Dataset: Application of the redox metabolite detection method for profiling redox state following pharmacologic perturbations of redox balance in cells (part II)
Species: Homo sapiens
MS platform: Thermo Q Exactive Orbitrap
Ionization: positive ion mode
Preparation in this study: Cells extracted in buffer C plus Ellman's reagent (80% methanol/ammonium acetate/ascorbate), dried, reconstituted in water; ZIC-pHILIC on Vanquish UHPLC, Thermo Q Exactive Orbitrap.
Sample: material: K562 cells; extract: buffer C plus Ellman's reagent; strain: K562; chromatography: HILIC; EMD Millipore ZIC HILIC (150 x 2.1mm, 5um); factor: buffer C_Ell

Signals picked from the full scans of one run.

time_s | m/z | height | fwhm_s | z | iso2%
416 | 684.200 | 6.3e4 | 15 | - | -
416 | 250.188 | 6.2e4 | 33 | - | -
416 | 383.217 | 6.1e4 | 13 | - | -
416 | 188.176 | 5.9e4 | 37 | - | -
416 | 538.163 | 5.4e4 | 28 | - | -
416 | 445.977 | 5.2e4 | 15 | - | -
416 | 157.170 | 5.2e4 | 24 | - | -
418 | 118.091 | 3.3e5 | 11 | - | -
418 | 266.076 | 2.6e5 | 13 | - | -
418 | 175.023 | 1.9e5 | 11 | - | -
418 | 191.164 | 1.5e5 | 76 | - | -
418 | 217.082 | 1.2e5 | 22 | - | -
418 | 146.081 | 1.2e5 | 13 | - | -
418 | 155.081 | 1.2e5 | 13 | - | -
418 | 172.096 | 1.2e5 | 22 | - | -
418 | 376.059 | 1.0e5 | 17 | - | -
418 | 233.046 | 9.2e4 | 13 | - | -
418 | 177.113 | 8.9e4 | 39 | - | -
418 | 403.229 | 8.8e4 | 15 | - | -
418 | 98.984 | 8.5e4 | 41 | - | -
418 | 747.607 | 6.7e4 | 17 | - | -
418 | 150.112 | 6.2e4 | 13 | - | -
418 | 611.183 | 5.0e4 | 17 | - | -
420 | 153.041 | 1.6e5 | 13 | - | -
420 | 161.165 | 1.2e5 | 20 | - | -
420 | 145.097 | 9.1e4 | 13 | - | -
420 | 230.006 | 7.6e4 | 15 | - | -
420 | 142.123 | 6.1e4 | 9 | - | -
422 | 127.050 | 6.3e5 | 13 | - | -
422 | 238.074 | 4.8e5 | 13 | - | -
422 | 175.071 | 2.1e5 | 11 | - | -
422 | 120.065 | 1.8e5 | 20 | - | -
422 | 197.053 | 1.4e5 | 9 | - | -
422 | 260.056 | 1.1e5 | 11 | - | -
422 | 210.061 | 1.1e5 | 65 | - | -
422 | 158.045 | 1.0e5 | 9 | - | -
422 | 158.165 | 8.3e4 | 41 | - | -
422 | 261.242 | 6.3e4 | 13 | - | -
424 | 144.982 | 5.7e5 | 48 | - | -
424 | 170.117 | 2.9e5 | 15 | - | -
424 | 451.007 | 1.5e5 | 32 | - | -
424 | 257.124 | 1.1e5 | 11 | - | -
424 | 205.086 | 1.0e5 | 28 | - | -
424 | 146.118 | 8.3e4 | 13 | - | -
424 | 436.341 | 7.5e4 | 13 | - | -
427 | 217.118 | 4.3e5 | 37 | - | -
427 | 174.998 | 3.7e5 | 30 | - | -
427 | 187.126 | 2.6e5 | 95 | - | -
427 | 143.081 | 1.7e5 | 17 | - | -
427 | 315.092 | 1.3e5 | 11 | - | -
427 | 234.097 | 1.1e5 | 9 | - | -
427 | 325.143 | 1.1e5 | 65 | - | -
427 | 532.439 | 1.0e5 | 39 | - | -
427 | 221.092 | 6.8e4 | 11 | - | -
429 | 116.061 | 6.2e5 | 17 | - | -
429 | 213.059 | 5.9e5 | 13 | - | -
429 | 310.176 | 4.0e5 | 22 | - | -
429 | 354.202 | 3.5e5 | 19 | - | -
429 | 154.044 | 2.6e5 | 136 | - | -
429 | 420.318 | 2.4e5 | 233 | - | -
429 | 228.232 | 2.3e5 | 233 | - | -
429 | 448.991 | 1.9e5 | 41 | - | -
429 | 378.996 | 1.9e5 | 11 | - | -
429 | 467.124 | 1.5e5 | 11 | - | -
429 | 374.043 | 1.1e5 | 13 | - | -
431 | 115.901 | 4.3e5 | 13 | - | -
431 | 135.101 | 4.3e5 | 241 | - | -
431 | 116.242 | 4.2e5 | 13 | - | -
431 | 352.061 | 4.1e5 | 17 | - | -
431 | 245.149 | 4.0e5 | 15 | - | -
431 | 116.060 | 3.2e5 | 11 | - | -
431 | 297.079 | 3.1e5 | 13 | - | -
431 | 234.982 | 2.8e5 | 22 | - | -
431 | 270.144 | 2.6e5 | 17 | - | -
431 | 177.127 | 2.3e5 | 233 | - | -
431 | 787.164 | 2.1e5 | 15 | - | -
431 | 172.152 | 1.0e5 | 80 | - | -
433 | 192.576 | 7.2e5 | 9 | - | -
433 | 160.097 | 4.5e5 | 15 | - | -
433 | 499.206 | 4.2e5 | 9 | - | -
433 | 310.107 | 3.6e5 | 13 | - | -
433 | 269.080 | 3.2e5 | 9 | - | -
433 | 483.229 | 3.1e5 | 9 | - | -
433 | 461.107 | 2.6e5 | 13 | - | -
433 | 152.082 | 2.6e5 | 11 | - | -
433 | 121.081 | 2.4e5 | 15 | - | -
433 | 442.070 | 1.8e5 | 19 | - | -
435 | 116.078 | 9.6e5 | 15 | - | -
435 | 192.074 | 8.0e5 | 19 | - | -
435 | 116.057 | 6.1e5 | 15 | - | -
435 | 116.081 | 5.9e5 | 13 | - | -
435 | 786.162 | 5.5e5 | 19 | - | -
435 | 236.998 | 3.0e5 | 17 | - | -
435 | 253.115 | 2.7e5 | 11 | - | -
435 | 162.998 | 2.7e5 | 76 | - | -
435 | 219.174 | 2.3e5 | 39 | - | -
435 | 498.280 | 1.5e5 | 15 | - | -
437 | 152.047 | 7.9e5 | 222 | - | -
437 | 211.105 | 7.6e5 | 11 | - | -
437 | 117.077 | 6.0e5 | 15 | - | -
437 | 199.180 | 5.2e5 | 271 | - | -
437 | 75.076 | 2.8e5 | 17 | - | -
437 | 116.097 | 2.5e5 | 13 | - | -
437 | 116.053 | 2.5e5 | 15 | - | -
437 | 501.389 | 1.5e5 | 17 | - | -
437 | 118.071 | 1.5e5 | 11 | - | -
437 | 290.123 | 1.4e5 | 26 | - | -
440 | 372.959 | 3.7e5 | 11 | - | -
440 | 143.081 | 2.1e5 | 9 | - | -
440 | 172.096 | 2.1e5 | 17 | - | -
440 | 330.008 | 1.9e5 | 80 | - | -
440 | 157.097 | 1.8e5 | 17 | - | -
440 | 131.162 | 1.6e5 | 80 | - | -
442 | 455.170 | 4.0e5 | 13 | - | -
442 | 126.103 | 3.7e5 | 15 | - | -
442 | 597.110 | 3.0e5 | 13 | - | -
442 | 371.150 | 2.7e5 | 11 | - | -
442 | 433.331 | 2.6e5 | 231 | - | -
442 | 394.940 | 2.1e5 | 11 | - | -
442 | 125.071 | 1.9e5 | 17 | - | -
442 | 450.154 | 1.9e5 | 9 | - | -
442 | 255.008 | 1.7e5 | 28 | - | -
442 | 496.145 | 1.7e5 | 19 | - | -
442 | 421.335 | 1.6e5 | 52 | - | -
442 | 208.169 | 1.3e5 | 78 | - | -
444 | 226.045 | 9.7e5 | 22 | 1 | -
444 | 285.058 | 6.8e5 | 19 | - | -
444 | 263.076 | 5.9e5 | 24 | - | -
444 | 182.072 | 5.3e5 | 9 | - | -
444 | 171.090 | 5.2e5 | 15 | - | -
444 | 182.088 | 4.5e5 | 11 | - | -
444 | 220.037 | 3.7e5 | 13 | - | -
444 | 171.075 | 2.9e5 | 13 | - | -
444 | 182.092 | 2.7e5 | 13 | - | -
444 | 381.179 | 2.3e5 | 15 | - | -
444 | 214.099 | 1.7e5 | 17 | - | -
444 | 385.218 | 1.6e5 | 11 | - | -
444 | 301.031 | 1.6e5 | 17 | - | -
444 | 199.169 | 1.6e5 | 78 | - | -
444 | 782.564 | 1.5e5 | 15 | - | -
444 | 344.133 | 1.4e5 | 13 | - | -
444 | 191.164 | 1.3e5 | 69 | - | -
444 | 182.145 | 1.2e5 | 9 | - | -
444 | 123.055 | 1.2e5 | 74 | - | -
444 | 174.019 | 1.1e5 | 11 | - | -
444 | 127.076 | 9.0e4 | 15 | - | -
444 | 95.060 | 6.2e4 | 9 | - | -
446 | 188.101 | 1.1e6 | 13 | - | -
446 | 174.085 | 7.5e5 | 15 | - | -
446 | 145.099 | 6.7e5 | 15 | - | -
446 | 121.065 | 4.2e5 | 15 | - | -
446 | 219.097 | 3.5e5 | 15 | - | -
446 | 118.065 | 2.3e5 | 15 | - | -
446 | 137.060 | 1.9e5 | 15 | - | -
446 | 191.105 | 1.9e5 | 15 | - | -
446 | 245.065 | 1.8e5 | 19 | - | -
446 | 111.092 | 1.7e5 | 84 | - | -
446 | 429.100 | 1.6e5 | 13 | - | -
446 | 130.067 | 1.5e5 | 13 | - | -
446 | 107.049 | 1.4e5 | 13 | - | -
446 | 352.972 | 1.4e5 | 17 | - | -
446 | 215.064 | 1.2e5 | 11 | - | -
446 | 288.203 | 1.2e5 | 17 | - | -
446 | 261.054 | 9.4e4 | 17 | - | -
446 | 446.070 | 9.0e4 | 24 | - | -
446 | 401.101 | 9.0e4 | 11 | - | -
446 | 532.439 | 7.9e4 | 15 | - | -
446 | 90.091 | 7.8e4 | 13 | - | -
448 | 182.073 | 5.9e5 | 13 | - | -
448 | 182.074 | 4.3e5 | 6 | - | -
448 | 277.089 | 4.0e5 | 17 | - | -
448 | 183.078 | 3.8e5 | 19 | - | -
448 | 175.058 | 2.4e5 | 13 | - | -
448 | 536.165 | 2.2e5 | 229 | - | -
448 | 142.096 | 2.0e5 | 15 | - | -
448 | 123.040 | 1.6e5 | 61 | - | -
448 | 91.054 | 1.6e5 | 17 | - | -
448 | 241.079 | 1.3e5 | 13 | - | -
448 | 134.081 | 1.2e5 | 13 | - | -
448 | 165.062 | 1.2e5 | 9 | - | -
448 | 222.097 | 1.1e5 | 17 | - | -
448 | 440.053 | 1.1e5 | 13 | - | -
448 | 101.060 | 5.5e4 | 9 | - | -
450 | 125.090 | 2.3e5 | 54 | - | -
450 | 102.128 | 1.8e5 | 76 | - | -
450 | 399.250 | 8.1e4 | 22 | - | -
450 | 582.272 | 7.7e4 | 11 | - | -
450 | 116.104 | 7.0e4 | 11 | - | -
450 | 444.331 | 5.9e4 | 13 | - | -
453 | 308.133 | 1.8e5 | 20 | - | -
453 | 246.040 | 1.6e5 | 17 | - | -
453 | 273.108 | 1.6e5 | 22 | - | -
453 | 248.016 | 1.6e5 | 41 | - | -
453 | 210.196 | 1.4e5 | 69 | - | -
453 | 260.196 | 1.1e5 | 22 | - | -
453 | 285.091 | 1.1e5 | 15 | - | -
453 | 203.183 | 9.8e4 | 61 | - | -
453 | 532.383 | 7.7e4 | 17 | - | -
453 | 227.175 | 7.6e4 | 11 | - | -
453 | 358.233 | 6.5e4 | 20 | - | -
